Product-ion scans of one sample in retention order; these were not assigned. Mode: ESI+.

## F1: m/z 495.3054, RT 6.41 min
95.0555 (2), 105.0417 (2), 137.1088 (2), 169.0294 (3), 185.0242 (8), 291.1859 (2), 355.2162 (33), 356.2187 (13), 373.2243 (2), 463.2774 (2), 463.3182 (2), 477.3295 (5), 493.3294 (10), 495.3057 (100)

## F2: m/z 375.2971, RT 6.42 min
157.0786 (41), 195.0980 (31), 197.1146 (18), 208.1073 (17), 209.1150 (40), 211.1295 (18), 221.1170 (23), 223.1314 (36), 234.1240 (15), 235.1330 (44), 249.1495 (87), 250.1567 (70), 251.1639 (44), 375.2965 (100)

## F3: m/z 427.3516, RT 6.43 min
95.0563 (20), 107.0581 (18), 109.0740 (27), 121.0757 (42), 133.0772 (15), 135.0927 (21), 137.1087 (100), 147.0937 (20), 149.1095 (21), 161.1103 (19), 175.1272 (15), 231.1952 (51), 245.2116 (30), 427.3502 (19)

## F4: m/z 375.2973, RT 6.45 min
157.0785 (42), 195.0972 (32), 208.1061 (20), 209.1139 (33), 211.1291 (20), 222.1225 (20), 223.1309 (29), 234.1236 (16), 235.1325 (50), 236.1377 (22), 249.1491 (71), 250.1576 (85), 251.1661 (27), 375.2966 (100)

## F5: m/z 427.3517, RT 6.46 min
95.0561 (36), 107.0578 (31), 109.0744 (34), 121.0753 (45), 123.0912 (24), 135.0927 (34), 137.1084 (100), 147.0939 (26), 149.1096 (19), 161.1107 (19), 175.1287 (28), 231.1961 (48), 245.2124 (29), 427.3529 (60)

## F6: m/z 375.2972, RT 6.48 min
157.0796 (57), 195.0986 (31), 197.1138 (18), 208.1067 (15), 209.1147 (32), 210.1190 (15), 223.1311 (34), 234.1252 (17), 235.1325 (54), 236.1397 (15), 249.1490 (70), 250.1571 (67), 251.1645 (41), 375.2970 (100)

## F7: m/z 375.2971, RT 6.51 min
95.0562 (8), 142.0544 (7), 149.1102 (12), 157.0785 (100), 159.0943 (52), 183.0991 (13), 197.1167 (8), 211.1297 (10), 249.1495 (15), 250.1551 (10), 251.1641 (23), 252.1720 (13), 253.1798 (11), 375.2979 (23)

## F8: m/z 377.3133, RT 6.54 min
107.0586 (11), 142.0539 (17), 149.1098 (12), 157.0788 (100), 158.0838 (17), 159.0960 (46), 171.0960 (12), 197.1139 (10), 211.1310 (10), 251.1648 (10), 252.1723 (13), 253.1781 (15), 375.2950 (12), 377.3129 (70)

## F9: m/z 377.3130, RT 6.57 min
107.0584 (10), 121.0742 (8), 142.0547 (9), 149.1104 (8), 157.0791 (100), 158.0836 (11), 159.0944 (48), 171.0964 (10), 197.1128 (8), 211.1318 (10), 223.1317 (8), 251.1632 (11), 252.1703 (10), 377.3119 (60)

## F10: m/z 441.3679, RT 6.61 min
109.0738 (3), 121.0753 (3), 123.0911 (3), 135.0925 (5), 137.1084 (3), 149.0736 (5), 177.1432 (4), 189.1447 (5), 191.1607 (3), 233.1745 (5), 235.1546 (5), 287.2252 (11), 423.3566 (3), 441.3678 (100)

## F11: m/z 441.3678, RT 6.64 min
95.0558 (3), 109.0741 (3), 121.0755 (3), 135.0925 (5), 149.0734 (6), 177.1438 (4), 189.1449 (5), 191.1609 (4), 233.1744 (6), 235.1546 (5), 287.2250 (11), 423.3569 (4), 439.3523 (14), 441.3676 (100)

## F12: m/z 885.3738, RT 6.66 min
119.0594 (61), 439.3531 (30), 441.3678 (67), 442.3706 (38), 515.2407 (26), 575.2645 (100), 576.2676 (32), 649.2125 (35), 689.2430 (32), 767.2908 (60), 768.2969 (28), 807.3240 (43), 808.3333 (23), 885.3714 (98)

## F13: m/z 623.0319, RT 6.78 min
289.9305 (5), 331.9433 (10), 351.9516 (7), 393.9633 (17), 413.9725 (10), 415.9671 (11), 455.9818 (16), 457.9803 (5), 475.9886 (17), 477.9856 (34), 540.0038 (85), 541.0060 (9), 558.0155 (29), 623.0318 (100)

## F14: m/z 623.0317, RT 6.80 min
289.9329 (5), 331.9433 (8), 351.9521 (6), 393.9636 (16), 413.9718 (12), 415.9674 (11), 455.9818 (14), 457.9776 (4), 475.9883 (18), 477.9844 (33), 540.0032 (87), 541.0060 (9), 558.0150 (25), 623.0320 (100)

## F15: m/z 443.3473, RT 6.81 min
95.0557 (59), 107.0573 (54), 109.0736 (42), 121.0754 (81), 133.0756 (46), 135.0929 (60), 137.1088 (91), 147.0937 (57), 149.1096 (51), 161.1100 (45), 165.1064 (89), 193.1034 (100), 231.1953 (87), 257.2130 (51)

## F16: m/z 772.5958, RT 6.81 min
135.0923 (15), 138.0667 (15), 184.0545 (75), 257.2124 (19), 274.2397 (34), 275.2253 (43), 292.2518 (56), 293.2518 (17), 300.2780 (100), 301.2866 (18), 574.5172 (55), 575.5250 (20), 592.5284 (41), 769.5408 (17)

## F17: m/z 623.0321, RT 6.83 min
289.9323 (5), 331.9431 (9), 351.9504 (8), 393.9639 (20), 413.9717 (12), 415.9674 (11), 455.9831 (17), 457.9792 (5), 475.9886 (20), 477.9846 (35), 540.0035 (79), 541.0062 (11), 558.0145 (29), 623.0308 (100)

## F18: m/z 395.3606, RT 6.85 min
81.0389 (27), 95.0562 (30), 105.0424 (32), 107.0576 (27), 119.0596 (21), 131.0612 (33), 133.0766 (47), 145.0781 (100), 147.0934 (49), 157.0787 (27), 159.0950 (94), 161.1112 (26), 173.1119 (31), 395.3602 (58)

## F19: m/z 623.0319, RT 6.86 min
289.9303 (6), 331.9437 (10), 351.9518 (9), 393.9638 (20), 413.9688 (12), 415.9662 (13), 455.9832 (19), 457.9777 (6), 475.9903 (20), 477.9850 (37), 540.0039 (93), 541.0076 (10), 558.0148 (31), 623.0316 (100)

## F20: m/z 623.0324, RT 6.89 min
289.9304 (5), 331.9437 (9), 351.9525 (8), 393.9639 (19), 413.9710 (13), 415.9665 (13), 455.9833 (16), 457.9790 (5), 475.9896 (21), 477.9851 (34), 540.0042 (85), 541.0059 (8), 558.0151 (27), 623.0321 (100)

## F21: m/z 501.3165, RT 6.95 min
107.0568 (4), 123.0906 (5), 137.1076 (5), 149.1091 (4), 235.0054 (100), 235.0426 (10), 236.0101 (11), 253.0181 (7), 430.3664 (6), 468.4113 (6), 471.3393 (5), 498.4170 (5), 499.3375 (11), 499.3681 (10)

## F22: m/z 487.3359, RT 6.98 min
135.0924 (6), 137.1090 (8), 149.1089 (6), 163.1277 (5), 205.1783 (13), 221.0256 (100), 222.0285 (12), 231.1933 (7), 245.2147 (7), 427.3465 (7), 441.3659 (7), 484.3462 (11), 485.3609 (18), 487.3352 (56)

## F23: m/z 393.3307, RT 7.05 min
109.0010 (34), 126.0293 (13), 127.0140 (100), 128.0169 (9), 141.0305 (11), 159.0955 (8), 169.0647 (10), 183.0827 (13), 197.0984 (9), 211.1164 (10), 225.1306 (14), 239.1524 (9), 253.1665 (8), 267.1837 (8)

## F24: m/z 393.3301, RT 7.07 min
109.0008 (40), 115.0125 (8), 126.0300 (5), 127.0135 (100), 141.0314 (9), 169.0656 (11), 183.0821 (10), 197.0986 (10), 211.1158 (8), 225.1326 (7), 239.1510 (7), 253.1640 (8), 267.1811 (6), 393.3324 (5)

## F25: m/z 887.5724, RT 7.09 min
473.2307 (4), 515.2429 (17), 516.2460 (5), 547.2710 (5), 575.2647 (52), 576.2692 (23), 577.2673 (4), 593.2696 (4), 825.5310 (4), 869.5642 (5), 870.5620 (4), 885.5555 (100), 887.5715 (62)

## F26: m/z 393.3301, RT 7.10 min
109.0011 (51), 115.0123 (10), 127.0141 (100), 128.0177 (10), 141.0307 (9), 169.0656 (12), 183.0829 (13), 197.0991 (11), 211.1153 (8), 225.1330 (7), 239.1485 (9), 253.1659 (8), 267.1819 (8), 393.3317 (6)

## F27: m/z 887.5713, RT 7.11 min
515.2401 (14), 516.2446 (4), 547.2687 (5), 575.2656 (53), 576.2671 (16), 577.2711 (3), 869.5607 (5), 870.5659 (3), 885.5570 (100), 887.5701 (59)

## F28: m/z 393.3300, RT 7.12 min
109.0011 (36), 115.0129 (8), 127.0138 (100), 128.0169 (8), 141.0300 (7), 169.0643 (9), 183.0825 (11), 197.0984 (11), 211.1158 (8), 225.1308 (6), 239.1505 (7), 253.1661 (7), 267.1828 (6), 393.3274 (5)

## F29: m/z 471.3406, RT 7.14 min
203.0141 (18), 205.0296 (86), 206.0326 (10), 411.3528 (3), 429.3656 (4), 441.3253 (4), 469.3127 (8), 469.3631 (4), 471.3401 (100)

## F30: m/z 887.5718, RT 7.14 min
515.2425 (10), 516.2493 (4), 547.2654 (5), 575.2650 (36), 576.2679 (14), 577.2739 (3), 593.2774 (3), 825.5309 (3), 869.5600 (3), 885.5573 (100), 887.5700 (57)

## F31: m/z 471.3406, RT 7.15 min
175.0927 (3), 203.0137 (12), 205.0294 (100), 206.0326 (14), 223.0433 (3), 411.3559 (4), 429.3694 (3), 469.3175 (5), 469.3617 (4), 471.3406 (96)

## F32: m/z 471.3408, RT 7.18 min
159.0945 (5), 203.0145 (26), 205.0296 (100), 206.0329 (10), 411.3589 (5), 441.3274 (7), 469.3094 (8), 469.3547 (6), 471.3399 (97)

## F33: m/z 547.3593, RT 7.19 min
251.0372 (7), 281.0506 (88), 282.0541 (11), 545.4138 (10), 547.3578 (100)

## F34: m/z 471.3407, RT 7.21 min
95.0566 (4), 97.0716 (4), 203.0129 (14), 205.0296 (100), 206.0338 (9), 223.0409 (3), 411.3536 (5), 429.3661 (8), 441.3333 (4), 469.3176 (8), 469.3584 (5), 471.3403 (85)

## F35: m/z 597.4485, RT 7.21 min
109.0740 (1), 311.2793 (2), 345.1946 (1), 411.3562 (2), 412.3541 (1), 443.3472 (3), 444.3497 (1), 487.3741 (6), 488.3607 (1), 594.2795 (3), 594.4385 (2), 595.3931 (3), 595.4485 (3), 597.4481 (100)

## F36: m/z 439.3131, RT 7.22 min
173.0005 (100), 174.0039 (13), 191.0130 (3), 437.1913 (4), 439.3127 (12)

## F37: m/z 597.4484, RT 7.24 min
283.2547 (3), 312.3151 (4), 313.1679 (3), 411.3551 (13), 412.3610 (5), 464.3840 (3), 487.3705 (6), 488.3802 (2), 497.2812 (2), 554.4356 (2), 594.2853 (3), 594.4629 (5), 595.4422 (6), 597.4482 (100)

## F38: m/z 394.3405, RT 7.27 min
95.0556 (2), 107.0585 (1), 109.0724 (1), 119.0612 (1), 134.0718 (15), 135.0759 (1), 147.0949 (1), 149.1086 (1), 159.0959 (1), 268.1668 (1), 322.2390 (3), 323.2507 (3), 324.2482 (1), 394.3405 (100)

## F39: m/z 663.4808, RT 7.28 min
193.1003 (23), 251.1109 (20), 313.2651 (16), 407.2707 (16), 439.1950 (15), 495.2627 (42), 507.3626 (100), 508.3673 (43), 551.3223 (33), 552.3251 (14), 563.3891 (59), 564.3877 (21), 660.4823 (37), 661.4995 (73)

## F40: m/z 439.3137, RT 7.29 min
173.0006 (100), 174.0034 (12), 191.0109 (4), 437.1898 (8), 439.3120 (10)

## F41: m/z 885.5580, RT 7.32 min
437.1884 (5), 515.2415 (2), 547.2664 (3), 575.2657 (16), 576.2659 (6), 592.2623 (2), 593.2775 (5), 825.5361 (3), 827.5445 (3), 828.5554 (3), 881.6231 (2), 883.5847 (2), 883.6307 (3), 885.5580 (100)

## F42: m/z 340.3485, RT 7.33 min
95.0563 (12), 97.0699 (6), 102.0638 (7), 107.0596 (8), 109.0748 (6), 116.0791 (11), 256.2472 (11), 323.1177 (5), 338.2770 (8), 340.3480 (100)

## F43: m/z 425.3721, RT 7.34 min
95.0562 (21), 107.0578 (17), 109.0735 (28), 121.0750 (17), 123.0914 (18), 133.0766 (17), 135.0927 (21), 149.0735 (17), 149.1095 (21), 163.0907 (21), 165.0698 (100), 177.0712 (18), 189.1454 (17), 205.1055 (16)

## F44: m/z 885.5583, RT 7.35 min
437.1859 (8), 438.1900 (2), 515.2421 (3), 547.2673 (5), 575.2648 (12), 576.2635 (4), 593.2772 (4), 825.5392 (3), 827.5433 (4), 828.5550 (2), 882.5984 (2), 883.5896 (2), 883.6526 (3), 885.5569 (100)

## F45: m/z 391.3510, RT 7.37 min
79.0236 (6), 125.0344 (100), 126.0365 (6), 135.0943 (6), 139.0518 (36), 143.0464 (11), 153.0691 (28), 167.0861 (23), 181.1022 (18), 195.1192 (15), 209.1335 (8), 265.2025 (9), 279.2215 (9), 391.3513 (61)

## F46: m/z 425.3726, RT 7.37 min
95.0568 (30), 107.0580 (25), 109.0733 (37), 133.0767 (24), 135.0926 (26), 137.1077 (19), 147.0943 (25), 161.1120 (24), 163.0905 (29), 165.0697 (100), 189.1464 (23), 191.0870 (20), 423.3565 (20), 425.3750 (19)

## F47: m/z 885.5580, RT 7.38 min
437.1863 (7), 515.2449 (3), 547.2656 (7), 575.2635 (25), 576.2672 (8), 593.2767 (7), 594.2772 (3), 825.5338 (3), 826.5422 (3), 827.5460 (6), 828.5575 (5), 882.6151 (3), 883.5940 (4), 885.5566 (100)

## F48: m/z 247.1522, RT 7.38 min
107.0334 (10), 124.0616 (100), 125.0626 (4), 148.0628 (21), 165.0913 (8)

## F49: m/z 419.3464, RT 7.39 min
107.0563 (7), 109.0746 (5), 114.1018 (8), 119.0601 (8), 121.0742 (5), 124.0513 (8), 141.0312 (10), 147.0931 (7), 153.0323 (100), 154.0359 (8), 157.0789 (6), 177.1432 (6), 365.3087 (6), 419.3427 (14)

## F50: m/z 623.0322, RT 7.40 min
289.9311 (7), 331.9436 (11), 351.9504 (7), 393.9649 (23), 413.9710 (12), 415.9651 (15), 455.9820 (18), 475.9886 (20), 477.9853 (39), 540.0038 (98), 541.0065 (13), 558.0153 (29), 621.4495 (14), 623.0319 (100)

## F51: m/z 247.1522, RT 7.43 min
107.0345 (11), 124.0613 (100), 148.0643 (22), 149.0673 (4), 165.0917 (12), 228.2159 (4)

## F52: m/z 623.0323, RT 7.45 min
289.9311 (6), 331.9452 (11), 351.9513 (9), 393.9646 (22), 413.9709 (13), 415.9664 (13), 455.9824 (18), 475.9893 (24), 477.9852 (35), 540.0042 (96), 541.0070 (9), 558.0160 (30), 621.4483 (14), 623.0311 (100)

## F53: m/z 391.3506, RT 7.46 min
81.0383 (9), 97.0363 (9), 125.0340 (100), 126.0388 (12), 139.0508 (52), 153.0688 (28), 167.0867 (30), 181.1026 (31), 195.1185 (12), 209.1327 (10), 237.1708 (10), 251.1848 (10), 330.3053 (21), 391.3488 (80)

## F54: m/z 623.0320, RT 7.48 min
289.9313 (9), 331.9448 (11), 351.9517 (7), 393.9634 (22), 413.9712 (13), 415.9662 (12), 455.9825 (21), 475.9894 (22), 477.9870 (32), 540.0042 (89), 541.0068 (12), 558.0151 (30), 621.4448 (11), 623.0312 (100)

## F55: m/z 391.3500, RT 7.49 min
121.0747 (12), 125.0343 (100), 126.0375 (12), 139.0512 (65), 143.0471 (17), 153.0682 (39), 167.0864 (40), 181.1010 (24), 195.1186 (32), 209.1342 (14), 265.2056 (13), 330.3038 (29), 358.3046 (24), 391.3504 (78)

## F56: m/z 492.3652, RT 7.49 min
166.0289 (5), 187.0155 (7), 234.0965 (4), 400.3181 (5), 410.2945 (7), 428.3110 (100), 429.3132 (33), 430.3153 (3), 458.3532 (4), 460.3380 (48), 461.3423 (15), 462.3461 (3), 492.3648 (11)

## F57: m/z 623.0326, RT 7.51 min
331.9445 (13), 351.9499 (9), 393.9633 (19), 413.9702 (12), 415.9655 (14), 455.9835 (14), 457.9779 (7), 475.9884 (19), 477.9861 (36), 540.0035 (89), 541.0049 (11), 558.0151 (31), 621.4565 (6), 623.0308 (100)

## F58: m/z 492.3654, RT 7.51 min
182.0228 (3), 187.0172 (5), 196.0396 (4), 400.3148 (5), 410.3002 (8), 411.3021 (5), 428.3112 (100), 429.3148 (29), 430.3149 (3), 460.3367 (47), 461.3425 (14), 489.4257 (4), 490.3914 (3), 492.3661 (12)

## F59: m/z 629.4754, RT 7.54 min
173.1106 (1), 211.0796 (1), 313.2649 (3), 317.1992 (12), 318.2020 (3), 319.2114 (4), 373.2267 (8), 374.2393 (1), 375.2461 (2), 376.2426 (1), 626.4354 (1), 626.4755 (2), 627.4937 (8), 629.4747 (100)

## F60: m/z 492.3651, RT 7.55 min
194.0255 (4), 196.0418 (3), 400.3192 (5), 410.3011 (7), 428.3103 (100), 429.3144 (36), 430.3188 (4), 460.3391 (44), 461.3407 (14), 462.3444 (4), 464.4411 (4), 489.4266 (9), 490.4303 (6), 492.3618 (13)

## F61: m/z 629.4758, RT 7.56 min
95.0563 (1), 313.2628 (4), 317.1979 (16), 318.2027 (4), 319.2134 (3), 320.2176 (1), 321.2286 (1), 373.2276 (8), 375.2382 (2), 424.3623 (1), 429.3325 (1), 626.4781 (2), 627.4967 (6), 629.4749 (100)

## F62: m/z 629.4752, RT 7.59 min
313.2642 (2), 317.1981 (12), 318.2024 (4), 319.2131 (5), 320.2151 (1), 373.2261 (7), 374.2313 (1), 375.2425 (2), 424.3598 (1), 626.4354 (1), 626.4824 (2), 627.3941 (1), 627.4940 (8), 629.4758 (100)

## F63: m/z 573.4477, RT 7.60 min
95.0560 (2), 119.0606 (3), 195.0808 (3), 317.1980 (43), 318.2012 (18), 319.2009 (3), 411.3567 (9), 412.3636 (4), 473.3511 (3), 538.4142 (3), 570.4412 (5), 571.4363 (13), 571.5068 (5), 573.4479 (100)

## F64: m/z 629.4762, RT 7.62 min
313.2599 (3), 317.1993 (18), 318.2012 (3), 319.2126 (5), 320.2222 (1), 373.2274 (9), 374.2287 (2), 375.2392 (3), 423.3515 (1), 424.3581 (3), 425.3654 (1), 626.4905 (2), 627.4952 (8), 629.4761 (100)

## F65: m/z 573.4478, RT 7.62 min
177.0357 (9), 317.1986 (65), 318.2003 (18), 319.2129 (5), 393.3423 (4), 411.3558 (20), 412.3565 (7), 538.4194 (5), 555.4354 (3), 570.3713 (3), 570.4374 (8), 570.4924 (3), 571.4354 (17), 573.4473 (100)

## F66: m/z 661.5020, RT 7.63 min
193.1022 (13), 235.0773 (3), 235.1171 (3), 237.0941 (4), 331.2123 (3), 349.2257 (12), 395.1757 (3), 405.2575 (7), 406.2589 (4), 495.2634 (5), 507.3594 (5), 658.4976 (4), 659.4814 (15), 661.5012 (100)

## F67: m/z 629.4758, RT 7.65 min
221.0960 (2), 313.2630 (3), 317.1997 (17), 318.2035 (3), 319.2137 (9), 355.0631 (2), 373.2275 (7), 375.2422 (4), 423.3560 (3), 424.3576 (4), 626.4565 (2), 626.4872 (3), 627.4942 (16), 629.4753 (100)

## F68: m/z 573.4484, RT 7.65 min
131.0201 (3), 195.0822 (5), 305.2299 (3), 317.1606 (3), 317.1987 (60), 318.2031 (13), 319.2115 (6), 411.3504 (5), 446.3907 (2), 538.4193 (4), 570.4413 (6), 570.4990 (4), 571.4348 (14), 573.4482 (100)

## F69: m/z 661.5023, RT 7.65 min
193.1008 (26), 194.1039 (5), 221.0977 (5), 235.0756 (6), 237.0938 (14), 349.2262 (18), 350.2313 (7), 395.1774 (7), 405.2529 (11), 495.2660 (5), 658.4999 (6), 659.4749 (17), 659.5240 (13), 661.5029 (100)

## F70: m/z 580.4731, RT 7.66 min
109.0737 (1), 135.0925 (1), 240.1447 (2), 318.1195 (1), 450.3618 (1), 562.4614 (2), 563.4642 (1), 577.4038 (2), 577.4725 (3), 578.4585 (2), 578.4995 (2), 578.5519 (1), 578.6628 (2), 580.4706 (100)

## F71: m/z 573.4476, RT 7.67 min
135.0896 (5), 177.0341 (5), 317.1988 (50), 318.2007 (9), 319.2081 (6), 329.1992 (4), 411.3619 (5), 473.3595 (6), 538.4180 (7), 540.4061 (4), 570.4448 (8), 570.5732 (5), 571.4657 (19), 573.4478 (100)

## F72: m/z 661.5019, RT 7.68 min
179.0503 (4), 193.1018 (21), 221.1024 (4), 235.0801 (8), 237.0952 (14), 349.2283 (19), 395.1830 (8), 405.2569 (11), 507.3600 (6), 551.3251 (3), 658.4945 (7), 658.5382 (5), 659.4812 (22), 661.5019 (100)

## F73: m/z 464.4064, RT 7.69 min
97.0724 (7), 109.0757 (7), 135.0908 (8), 226.1650 (10), 236.1504 (8), 292.2853 (9), 432.3777 (16), 436.4092 (27), 437.4163 (7), 446.3970 (11), 447.3991 (7), 461.4048 (8), 462.3700 (13), 464.4057 (100)

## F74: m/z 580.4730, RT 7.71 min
81.0394 (1), 95.0561 (1), 107.0563 (1), 109.0728 (1), 158.0930 (2), 194.1359 (1), 411.3544 (1), 562.4651 (3), 563.4693 (1), 577.4768 (3), 578.4486 (3), 578.5087 (4), 578.5884 (2), 580.4720 (100)

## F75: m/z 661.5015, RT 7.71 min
193.1008 (45), 235.0807 (21), 237.0930 (33), 249.0974 (9), 349.2274 (12), 350.2316 (10), 395.1740 (11), 405.2570 (10), 495.2549 (10), 551.3312 (10), 658.5013 (18), 659.4721 (36), 659.5197 (61), 661.4991 (100)

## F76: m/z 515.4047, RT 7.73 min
256.2506 (5), 283.2540 (3), 481.3595 (3), 483.3772 (54), 484.3799 (16), 485.3834 (3), 512.5012 (3), 513.3860 (5), 515.4035 (100)

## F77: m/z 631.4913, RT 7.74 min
313.2645 (4), 317.1976 (2), 319.2145 (11), 320.2203 (4), 321.2294 (4), 349.2280 (2), 355.0628 (2), 375.2472 (4), 628.4948 (8), 629.3730 (56), 629.4973 (13), 631.4925 (100)

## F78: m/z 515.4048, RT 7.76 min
256.2504 (3), 283.2511 (4), 483.3783 (53), 484.3805 (21), 485.3812 (3), 512.4979 (2), 515.4042 (100)

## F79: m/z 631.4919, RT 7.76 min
313.2619 (5), 319.2137 (13), 320.2181 (4), 321.2303 (2), 375.2436 (6), 376.2458 (2), 377.2595 (2), 628.4567 (2), 628.4955 (2), 629.3721 (53), 629.5083 (6), 631.4899 (100)

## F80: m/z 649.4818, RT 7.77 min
121.0757 (3), 204.0959 (4), 209.0574 (3), 439.1958 (5), 468.3508 (17), 469.3565 (5), 495.2619 (17), 496.2672 (5), 551.3279 (12), 607.3895 (5), 608.4226 (4), 646.4976 (7), 647.4731 (18), 649.4814 (100)

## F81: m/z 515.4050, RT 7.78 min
283.2507 (2), 483.3774 (56), 484.3802 (20), 485.3824 (3), 515.4041 (100)

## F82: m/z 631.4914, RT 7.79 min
313.2671 (5), 319.2128 (16), 320.2184 (4), 321.2283 (3), 375.2421 (6), 376.2427 (2), 377.2585 (3), 628.5021 (3), 629.3741 (52), 629.4742 (5), 629.5092 (5), 631.4909 (100)

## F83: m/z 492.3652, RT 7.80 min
109.0735 (5), 166.0307 (4), 176.0504 (4), 196.0423 (4), 204.0494 (7), 232.0826 (12), 234.0930 (4), 236.0762 (26), 400.3153 (4), 428.3112 (100), 429.3120 (31), 460.3385 (70), 461.3396 (30), 489.4281 (6)

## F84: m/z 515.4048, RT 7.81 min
256.2499 (3), 483.3773 (66), 484.3799 (24), 485.3858 (5), 515.4041 (100)

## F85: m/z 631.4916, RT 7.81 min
263.1460 (1), 313.2653 (3), 319.2147 (18), 320.2206 (3), 321.2302 (2), 375.2434 (9), 376.2470 (2), 474.3088 (2), 530.3782 (2), 586.4379 (2), 628.5079 (1), 629.3735 (37), 629.5111 (4), 631.4914 (100)

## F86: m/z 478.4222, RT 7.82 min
236.1486 (5), 240.1812 (19), 250.1637 (6), 268.1764 (11), 292.2880 (6), 294.3051 (7), 418.3983 (6), 446.3965 (12), 447.3939 (8), 448.4128 (8), 450.4249 (30), 451.4293 (10), 460.4144 (12), 478.4207 (100)

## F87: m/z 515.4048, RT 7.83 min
256.2511 (4), 283.2500 (6), 483.3781 (66), 484.3810 (23), 485.3850 (3), 512.5032 (3), 515.4041 (100)

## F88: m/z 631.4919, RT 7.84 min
313.2636 (5), 319.2135 (23), 320.2163 (3), 321.2265 (2), 375.2415 (8), 376.2494 (2), 474.3096 (4), 530.3754 (3), 586.4359 (4), 587.4442 (2), 628.5003 (2), 629.3741 (29), 629.4968 (4), 631.4908 (100)

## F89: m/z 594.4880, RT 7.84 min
121.0759 (1), 137.1080 (1), 161.1114 (1), 172.1138 (1), 245.2117 (1), 312.3162 (1), 533.2458 (1), 576.4820 (1), 577.4775 (1), 591.4577 (3), 592.4664 (3), 592.5328 (1), 592.6823 (1), 594.4872 (100)

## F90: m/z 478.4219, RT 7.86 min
236.1485 (4), 240.1805 (16), 250.1657 (6), 268.1782 (8), 292.2873 (4), 294.3041 (4), 418.3983 (4), 446.3932 (16), 448.4096 (6), 450.4248 (29), 451.4281 (12), 460.4124 (12), 461.4117 (4), 478.4213 (100)

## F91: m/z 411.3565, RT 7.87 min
81.0385 (7), 95.0560 (9), 107.0581 (8), 119.0586 (10), 135.0923 (8), 157.0800 (7), 161.0736 (12), 162.0784 (7), 163.0891 (12), 163.1265 (15), 175.0907 (8), 177.1435 (11), 275.2630 (11), 411.3568 (100)

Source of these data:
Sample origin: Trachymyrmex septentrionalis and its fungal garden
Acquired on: impact HD
Study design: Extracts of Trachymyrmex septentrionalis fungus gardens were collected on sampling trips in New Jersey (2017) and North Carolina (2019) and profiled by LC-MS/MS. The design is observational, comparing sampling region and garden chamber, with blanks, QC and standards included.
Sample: extract: dichloromethane:methanol 2:1; material: fungus garden; latitude and longitude as deposited: 39.87 N, 74.53 W
Project: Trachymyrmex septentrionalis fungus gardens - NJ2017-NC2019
